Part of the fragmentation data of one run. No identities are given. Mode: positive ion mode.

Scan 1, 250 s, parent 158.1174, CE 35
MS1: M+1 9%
Tall, 30-100%: 158.1175
Short, 0-5%: 112.0760

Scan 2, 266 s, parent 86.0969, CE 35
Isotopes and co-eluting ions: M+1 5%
Tall, 30-100%: 86.0970
Medium, 5-30%: 69.0705
Short, 0-5%: 57.0342; 73.9955

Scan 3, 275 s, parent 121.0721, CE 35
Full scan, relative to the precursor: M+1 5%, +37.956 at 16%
Tall, 30-100%: 61.0404

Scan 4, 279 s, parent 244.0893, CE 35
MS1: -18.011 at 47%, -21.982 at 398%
Tall, 30-100%: 59.9431; 116.0712; 120.0812; 123.0530; 141.0487; 198.1125; 226.1085; 227.1043; 244.0899
Medium, 5-30%: 60.0812; 62.9104

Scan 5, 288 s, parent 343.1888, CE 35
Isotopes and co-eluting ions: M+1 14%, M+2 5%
Tall, 30-100%: 212.0950
Short, 0-5%: 90.0918; 212.1789

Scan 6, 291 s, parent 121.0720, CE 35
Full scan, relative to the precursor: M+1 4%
Tall, 30-100%: 100.0248; 118.0353
Medium, 5-30%: 55.5812; 62.6025; 63.0450; 78.4669; 91.2873; 102.5152

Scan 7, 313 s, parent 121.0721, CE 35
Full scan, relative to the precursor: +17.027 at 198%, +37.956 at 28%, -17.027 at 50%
Tall, 30-100%: 100.0247; 118.0351
Medium, 5-30%: 73.2653; 82.0142

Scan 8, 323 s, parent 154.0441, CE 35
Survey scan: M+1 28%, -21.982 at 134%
Tall, 30-100%: 110.0716
Medium, 5-30%: 60.0337; 66.5529; 76.6278; 87.7314; 93.2485; 95.0609; 112.7077; 113.3801; 130.1913; 139.2577

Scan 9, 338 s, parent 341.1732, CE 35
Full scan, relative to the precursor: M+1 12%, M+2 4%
Tall, 30-100%: 212.0948
Short, 0-5%: 212.0151

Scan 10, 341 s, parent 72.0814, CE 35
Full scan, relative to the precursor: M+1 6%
Tall, 30-100%: 72.0814
Medium, 5-30%: 55.0551; 57.0581
Short, 0-5%: 53.0394; 56.0502

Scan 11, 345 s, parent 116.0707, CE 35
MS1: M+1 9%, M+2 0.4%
Tall, 30-100%: 70.0658; 116.0708

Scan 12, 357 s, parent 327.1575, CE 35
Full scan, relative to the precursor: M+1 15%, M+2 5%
Tall, 30-100%: 212.0949
Short, 0-5%: 212.1280; 212.1751

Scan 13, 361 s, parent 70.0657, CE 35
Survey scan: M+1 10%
Tall, 30-100%: 70.0658
Short, 0-5%: 68.0503

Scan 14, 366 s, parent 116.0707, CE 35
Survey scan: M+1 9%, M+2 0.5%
Tall, 30-100%: 70.0658; 116.0709

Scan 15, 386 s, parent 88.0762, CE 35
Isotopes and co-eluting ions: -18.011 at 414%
Tall, 30-100%: 72.0814
Medium, 5-30%: 53.5692; 64.0485; 73.0849; 80.5834

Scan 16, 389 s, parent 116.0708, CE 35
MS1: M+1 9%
Tall, 30-100%: 70.0658; 116.0708

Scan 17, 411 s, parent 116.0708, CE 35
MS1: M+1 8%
Tall, 30-100%: 70.0658; 116.0708

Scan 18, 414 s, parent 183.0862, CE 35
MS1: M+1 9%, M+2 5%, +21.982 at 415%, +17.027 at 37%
Tall, 30-100%: 86.0970; 124.9998
Medium, 5-30%: 69.0346; 112.0476
Short, 0-5%: 59.0077

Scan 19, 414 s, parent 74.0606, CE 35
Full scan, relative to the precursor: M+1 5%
Tall, 30-100%: 51.4154; 52.3114; 68.4872

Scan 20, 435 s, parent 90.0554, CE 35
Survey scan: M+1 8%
Tall, 30-100%: 90.0555
Medium, 5-30%: 55.5916
Short, 0-5%: 53.9739; 54.9890; 66.1916; 68.5940; 71.6279

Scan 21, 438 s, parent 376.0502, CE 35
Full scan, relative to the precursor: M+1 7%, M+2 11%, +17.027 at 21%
Tall, 30-100%: 126.0221
Short, 0-5%: 108.0117; 125.9812; 126.0576

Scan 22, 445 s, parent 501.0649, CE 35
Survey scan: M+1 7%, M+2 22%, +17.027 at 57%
Tall, 30-100%: 126.0221
Short, 0-5%: 125.9817; 126.0572; 251.0367

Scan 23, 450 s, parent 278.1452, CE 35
Tall, 30-100%: 132.0768; 163.0614
Medium, 5-30%: 90.0555
Short, 0-5%: 132.0349; 132.1146

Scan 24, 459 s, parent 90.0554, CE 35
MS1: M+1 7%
Tall, 30-100%: 90.0555
Medium, 5-30%: 70.9646; 72.0815

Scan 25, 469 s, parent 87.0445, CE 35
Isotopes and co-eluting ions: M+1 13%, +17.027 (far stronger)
Tall, 30-100%: 87.0446
Medium, 5-30%: 70.0375
Short, 0-5%: 69.0343; 69.0534

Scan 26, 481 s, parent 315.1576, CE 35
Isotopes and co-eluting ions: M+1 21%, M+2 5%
Tall, 30-100%: 212.0950
Medium, 5-30%: 184.0733
Short, 0-5%: 86.0970; 212.1286; 212.1747

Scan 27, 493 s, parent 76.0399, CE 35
Tall, 30-100%: 76.0399
Medium, 5-30%: 56.9435; 58.0662; 65.6812; 72.0905
Short, 0-5%: 53.5820

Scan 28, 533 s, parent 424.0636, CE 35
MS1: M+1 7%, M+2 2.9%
Tall, 30-100%: 142.0263
Short, 0-5%: 141.9783; 142.0683

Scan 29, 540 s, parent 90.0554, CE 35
Tall, 30-100%: 72.0815
Medium, 5-30%: 56.6974; 57.7773; 84.5689

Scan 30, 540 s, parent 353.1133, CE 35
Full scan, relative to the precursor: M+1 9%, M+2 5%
Tall, 30-100%: 212.0948
Short, 0-5%: 212.0071; 212.1709

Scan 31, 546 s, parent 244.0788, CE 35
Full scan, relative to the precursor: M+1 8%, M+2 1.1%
Tall, 30-100%: 203.0525
Short, 0-5%: 202.9726; 239.0607

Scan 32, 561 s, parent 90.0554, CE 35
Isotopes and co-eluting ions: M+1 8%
Tall, 30-100%: 72.0815
Medium, 5-30%: 59.1748; 80.7742; 82.9602; 85.8588

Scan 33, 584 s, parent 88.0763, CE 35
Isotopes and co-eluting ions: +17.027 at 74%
Tall, 30-100%: 72.0815
Medium, 5-30%: 52.3480; 54.8361; 63.7925; 69.4977; 75.6448

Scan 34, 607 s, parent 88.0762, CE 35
Tall, 30-100%: 72.0814
Medium, 5-30%: 64.6960; 67.6419

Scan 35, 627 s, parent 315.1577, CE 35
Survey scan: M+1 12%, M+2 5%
Tall, 30-100%: 212.0949
Short, 0-5%: 90.0919; 212.1722

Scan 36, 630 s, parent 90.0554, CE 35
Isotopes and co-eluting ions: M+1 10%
Tall, 30-100%: 72.0815
Medium, 5-30%: 51.9362; 55.8902; 84.0970

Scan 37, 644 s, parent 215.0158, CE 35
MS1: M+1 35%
Tall, 30-100%: 90.0918; 215.0172
Medium, 5-30%: 72.0742; 74.0970; 85.9052; 191.2016

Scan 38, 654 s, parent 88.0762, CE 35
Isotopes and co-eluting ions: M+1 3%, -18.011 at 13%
Tall, 30-100%: 72.0818
Medium, 5-30%: 64.1663; 65.3262; 65.9838; 67.1179

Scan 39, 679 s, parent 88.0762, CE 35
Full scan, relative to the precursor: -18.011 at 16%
Tall, 30-100%: 72.0816
Medium, 5-30%: 84.0673

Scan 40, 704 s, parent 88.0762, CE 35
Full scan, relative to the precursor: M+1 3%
Tall, 30-100%: 72.0814
Medium, 5-30%: 52.5341; 53.5285; 70.4677; 75.7202; 76.4582

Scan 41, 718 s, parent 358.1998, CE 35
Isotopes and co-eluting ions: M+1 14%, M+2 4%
Tall, 30-100%: 212.0950
Short, 0-5%: 212.1285; 212.1805

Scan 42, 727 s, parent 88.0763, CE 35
Tall, 30-100%: 72.0814
Medium, 5-30%: 54.6548; 60.4626; 60.4665; 63.9635; 76.6364

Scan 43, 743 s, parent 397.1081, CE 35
Tall, 30-100%: 97.0293; 102.0556; 136.0622; 145.8204; 250.0958; 296.2996

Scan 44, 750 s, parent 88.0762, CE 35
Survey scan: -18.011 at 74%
Tall, 30-100%: 72.0816
Medium, 5-30%: 50.4719; 54.1696

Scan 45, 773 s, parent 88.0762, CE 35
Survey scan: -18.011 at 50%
Tall, 30-100%: 72.0815
Medium, 5-30%: 64.6528

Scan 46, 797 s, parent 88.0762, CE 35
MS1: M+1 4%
Tall, 30-100%: 72.0813
Medium, 5-30%: 84.0810; 85.3653

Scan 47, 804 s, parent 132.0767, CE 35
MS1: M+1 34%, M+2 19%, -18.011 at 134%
Tall, 30-100%: 86.0607; 86.0972; 90.0555; 132.0771
Medium, 5-30%: 89.0715

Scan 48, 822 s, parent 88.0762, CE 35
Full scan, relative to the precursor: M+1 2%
Tall, 30-100%: 72.0816
Medium, 5-30%: 53.5141; 55.2782; 57.1420; 57.2112; 57.7480

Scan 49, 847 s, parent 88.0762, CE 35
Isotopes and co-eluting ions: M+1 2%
Tall, 30-100%: 72.0816
Medium, 5-30%: 52.2816; 59.8299; 62.6438; 79.9873

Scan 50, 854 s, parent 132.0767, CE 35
Tall, 30-100%: 86.0606; 86.0972; 90.0558; 132.0773
Medium, 5-30%: 120.8622

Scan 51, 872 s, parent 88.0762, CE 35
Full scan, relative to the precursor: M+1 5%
Tall, 30-100%: 72.0813
Medium, 5-30%: 79.6405

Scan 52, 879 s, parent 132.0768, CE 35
Tall, 30-100%: 86.0607; 86.0969; 90.0555; 114.0555; 132.0769
Medium, 5-30%: 83.0564

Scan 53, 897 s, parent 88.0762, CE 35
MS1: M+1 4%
Tall, 30-100%: 72.0816
Medium, 5-30%: 51.8303; 66.9571; 79.1804; 81.6316; 82.0244; 82.4851

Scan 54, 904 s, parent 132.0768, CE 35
Tall, 30-100%: 86.0610; 86.0975; 90.0558; 132.0776
Medium, 5-30%: 67.9798

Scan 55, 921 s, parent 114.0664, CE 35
Tall, 30-100%: 114.0663
Medium, 5-30%: 104.0828

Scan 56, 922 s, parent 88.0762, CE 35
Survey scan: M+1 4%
Tall, 30-100%: 72.0813
Medium, 5-30%: 60.8352; 69.5202; 74.6543

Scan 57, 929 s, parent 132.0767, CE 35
Tall, 30-100%: 77.1568; 85.2035; 86.0974; 90.0556; 110.4983; 132.0768
Medium, 5-30%: 68.1700; 74.6372

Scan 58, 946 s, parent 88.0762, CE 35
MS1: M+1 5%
Tall, 30-100%: 72.0816
Medium, 5-30%: 50.9919; 73.0846

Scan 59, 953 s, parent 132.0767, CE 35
Tall, 30-100%: 86.0612; 86.0971; 90.0558; 112.1466; 132.0771

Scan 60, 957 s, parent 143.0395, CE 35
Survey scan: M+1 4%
Tall, 30-100%: 120.0238
Medium, 5-30%: 97.0080
Short, 0-5%: 73.0136; 78.9977; 102.0131; 120.0613; 141.0457; 143.0396

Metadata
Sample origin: Mus musculus
Mass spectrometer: Thermo Q Exactive Orbitrap
Study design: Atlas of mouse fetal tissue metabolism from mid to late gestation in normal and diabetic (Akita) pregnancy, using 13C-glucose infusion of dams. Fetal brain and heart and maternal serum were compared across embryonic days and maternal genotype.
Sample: health: diabetic pregnancy (hyperglycemic); time: embryonic day 18; treatment: 13C-glucose infusion of dam for 3 hours; genotype: Akita diabetic dam; material: fetal brain
Study: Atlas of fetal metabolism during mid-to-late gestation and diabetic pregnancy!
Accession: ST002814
